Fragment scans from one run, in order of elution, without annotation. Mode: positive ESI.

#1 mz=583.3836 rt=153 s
195.122   2.1
219.174   100.0
391.339   2.0
457.350   79.1
525.373   4.9
583.384   48.1

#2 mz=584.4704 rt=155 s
133.085   5.9
163.111   2.3
177.112   4.3
219.174   100.0
220.177   74.9
239.149   56.9
371.228   11.3
435.368   35.2
452.394   76.6
567.454   3.1
584.472   34.2

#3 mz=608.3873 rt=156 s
177.114   2.6
184.073   21.4
219.174   80.8
220.178   62.2
239.149   7.3
371.228   16.2
433.163   2.5
435.368   12.3
452.394   26.9
549.444   2.4
555.446   2.1
567.445   3.4
573.450   2.4
584.253   5.0
584.387   100.0
584.472   57.5
591.470   3.9
608.391   49.1

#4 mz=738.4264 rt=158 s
102.092   1.3
102.128   9.2
525.176   2.0
581.241   10.2
637.303   27.8
659.284   1.3
736.055   1.1
738.418   100.0

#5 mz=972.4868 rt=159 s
525.178   2.6
581.241   22.6
582.245   3.6
637.301   100.0
638.309   33.5
654.328   47.9
655.334   8.4
972.479   31.8

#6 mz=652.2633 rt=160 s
239.050   2.5
337.024   10.5
393.085   5.2
469.118   4.5
525.182   23.7
581.242   100.0
635.292   2.6

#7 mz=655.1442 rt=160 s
337.025   6.0
393.087   7.1
394.091   4.0
469.118   3.6
470.122   3.1
525.180   15.5
526.184   17.5
581.242   43.1
582.245   62.2
636.270   3.4
637.304   58.6
638.308   100.0
639.362   9.2
639.747   2.9
639.788   2.7
639.957   8.2
640.154   5.1
640.345   3.4

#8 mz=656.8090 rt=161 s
337.025   6.4
338.027   3.4
393.087   5.4
394.090   4.6
469.118   2.5
470.122   3.4
525.180   10.5
526.184   20.2
527.187   7.6
581.243   21.7
582.247   53.6
583.250   34.4
584.252   6.8
637.306   25.2
638.309   28.3
639.313   100.0
640.315   25.4
654.333   3.0

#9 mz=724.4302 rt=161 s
88.114   100.0
525.183   2.5
526.186   3.3
527.189   6.8
581.244   8.7
582.250   8.0
583.249   23.6
584.255   7.5
637.307   19.4
638.309   5.1
639.312   49.7
640.312   15.0
654.327   2.6
656.337   4.2
659.289   22.2
660.288   2.2
675.260   88.3
675.448   6.5

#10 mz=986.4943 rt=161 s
581.244   7.1
583.251   2.5
637.307   62.8
638.306   10.6
639.312   5.5
654.332   15.5
655.335   2.9
659.288   2.7
675.262   8.4
682.363   67.1
683.368   8.3
724.411   100.0

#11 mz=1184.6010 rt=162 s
119.086   2.1
397.201   4.4
411.181   2.1
531.275   100.0
548.301   10.5
581.244   2.4
637.306   25.3
638.308   2.6
654.331   6.3
682.364   15.0
683.368   2.2
724.410   8.0
1184.599   44.0

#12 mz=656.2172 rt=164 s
526.183   3.6
527.186   6.3
581.243   3.9
582.246   10.6
583.249   36.7
637.305   4.2
638.309   8.7
639.310   100.0

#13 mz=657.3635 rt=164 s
526.182   2.8
527.186   6.0
528.188   4.6
581.243   5.3
582.246   7.6
583.249   20.5
584.252   27.3
637.305   12.1
638.308   12.3
639.312   23.6
640.315   100.0

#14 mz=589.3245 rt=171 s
59.062   25.0
119.086   5.3
133.064   3.3
263.127   7.8
282.278   3.2
307.119   2.8
397.198   8.3
411.179   5.4
531.273   100.0
589.326   33.2

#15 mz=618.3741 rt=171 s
88.113   11.7
263.129   5.5
282.279   2.4
307.116   3.2
337.292   2.9
397.200   6.3
411.181   3.8
531.274   100.0
589.323   66.4
618.375   22.8

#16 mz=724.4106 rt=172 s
88.113   13.0
525.180   2.2
581.239   9.1
637.303   10.4
659.285   100.0
724.408   68.2

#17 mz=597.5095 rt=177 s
59.062   8.1
159.079   8.1
383.331   3.5
419.181   3.5
466.329   5.8
483.193   4.1
510.351   2.8
510.391   20.2
539.255   21.7
553.256   100.0
562.490   2.2
584.315   22.7

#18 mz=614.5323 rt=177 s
159.081   3.7
245.226   4.3
263.235   8.3
281.248   18.6
299.258   28.2
317.268   29.7
383.328   4.6
466.330   7.4
510.393   18.4
539.256   21.1
553.256   100.0
561.483   3.6
579.497   7.7
584.315   18.9
597.311   31.8
597.451   31.7
597.503   11.0
614.539   6.2

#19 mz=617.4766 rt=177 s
245.225   11.6
263.235   17.6
281.247   26.7
299.257   40.3
317.268   42.0
419.185   7.7
466.325   7.6
510.394   21.9
539.259   24.0
553.254   100.0
561.490   8.8
579.489   11.4
584.313   18.0
597.308   26.2
597.449   41.4
597.516   9.0
614.531   9.3
617.477   53.3

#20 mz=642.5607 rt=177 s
281.248   2.1
299.258   4.1
317.266   4.3
339.248   13.4
510.387   2.5
553.251   10.8
579.499   3.1
584.316   3.6
597.311   5.3
597.451   5.9
617.475   14.1
619.387   3.4
619.490   100.0
626.355   16.8
642.560   6.9

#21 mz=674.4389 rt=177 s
184.071   6.4
299.258   4.6
317.269   3.6
339.250   8.3
466.327   2.0
539.249   2.3
553.254   8.2
597.306   4.9
597.444   6.1
617.472   12.6
619.488   100.0
626.244   3.0
626.359   18.5
642.370   2.6
642.469   2.6
642.566   8.3
674.438   16.1

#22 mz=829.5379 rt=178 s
184.072   35.3
185.075   3.1
339.250   8.0
531.276   5.0
539.256   3.6
553.255   9.5
579.500   4.2
597.445   9.0
617.482   11.0
619.488   100.0
626.356   15.3
642.567   10.2
674.440   20.0
776.514   22.4
794.533   34.9
811.536   4.4
812.543   51.7
829.542   42.7

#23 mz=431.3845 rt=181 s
81.071   10.5
149.023   34.9
150.088   14.6
163.146   13.4
173.131   23.9
175.148   10.9
192.132   12.2
206.149   16.1
226.179   12.2
228.195   19.5
236.161   48.6
244.191   36.0
250.176   100.0
266.172   32.2
362.302   19.8
406.290   17.8
408.307   69.3
431.383   96.0

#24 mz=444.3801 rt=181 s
59.062   100.0
149.022   4.5
167.034   3.1
173.132   6.8
175.148   3.5
191.143   4.1
209.176   4.1
226.177   5.8
228.194   5.9
236.159   11.2
244.189   10.0
250.177   19.3
266.170   7.8
362.300   4.9
406.294   5.7
408.311   15.6
431.383   33.9
444.378   22.5

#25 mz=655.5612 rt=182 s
59.063   4.2
263.126   6.8
338.237   4.5
397.198   11.2
417.371   10.0
444.382   4.7
531.273   100.0
539.253   7.2
557.375   4.7
576.330   33.9
582.244   9.0
589.328   47.8
589.457   5.0
610.430   7.4
618.377   20.4
618.476   20.6
638.311   30.5
655.557   6.9

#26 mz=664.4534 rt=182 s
184.072   42.5
263.127   3.9
397.198   7.4
417.373   5.8
431.389   4.2
526.184   5.7
531.272   69.2
539.252   5.9
576.332   28.4
582.242   20.3
589.329   34.7
610.433   8.4
618.377   19.0
618.477   14.3
638.307   50.5
655.337   8.1
655.560   7.3
664.455   100.0

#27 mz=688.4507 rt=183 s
184.073   48.2
397.200   3.4
526.182   2.8
531.275   27.5
552.253   2.5
554.252   4.3
576.330   11.1
582.244   11.8
589.325   16.9
610.432   3.7
618.376   8.5
618.478   6.7
638.306   22.3
655.340   2.8
655.564   4.1
664.218   50.5
664.453   100.0
688.453   65.5

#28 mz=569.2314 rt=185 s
133.066   2.4
235.147   2.7
263.125   7.4
307.118   3.6
397.200   6.5
411.177   2.9
531.273   100.0
533.280   18.3
533.452   2.1
569.226   11.9

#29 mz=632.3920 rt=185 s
263.126   7.6
397.198   9.2
411.176   6.2
413.177   2.3
473.437   2.5
531.273   100.0
533.279   19.6
534.464   3.0
569.230   35.9
569.363   3.2
569.398   2.9
569.498   2.2

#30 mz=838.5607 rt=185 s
184.072   38.5
263.127   4.0
307.114   3.1
397.198   7.2
411.179   3.7
473.432   2.0
531.273   94.7
533.281   16.7
533.344   2.6
569.228   26.9
632.383   12.0
632.421   3.2
655.481   2.2
802.533   44.4
820.547   51.0
838.556   100.0

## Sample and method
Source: Homo sapiens
Material: plasma
Title: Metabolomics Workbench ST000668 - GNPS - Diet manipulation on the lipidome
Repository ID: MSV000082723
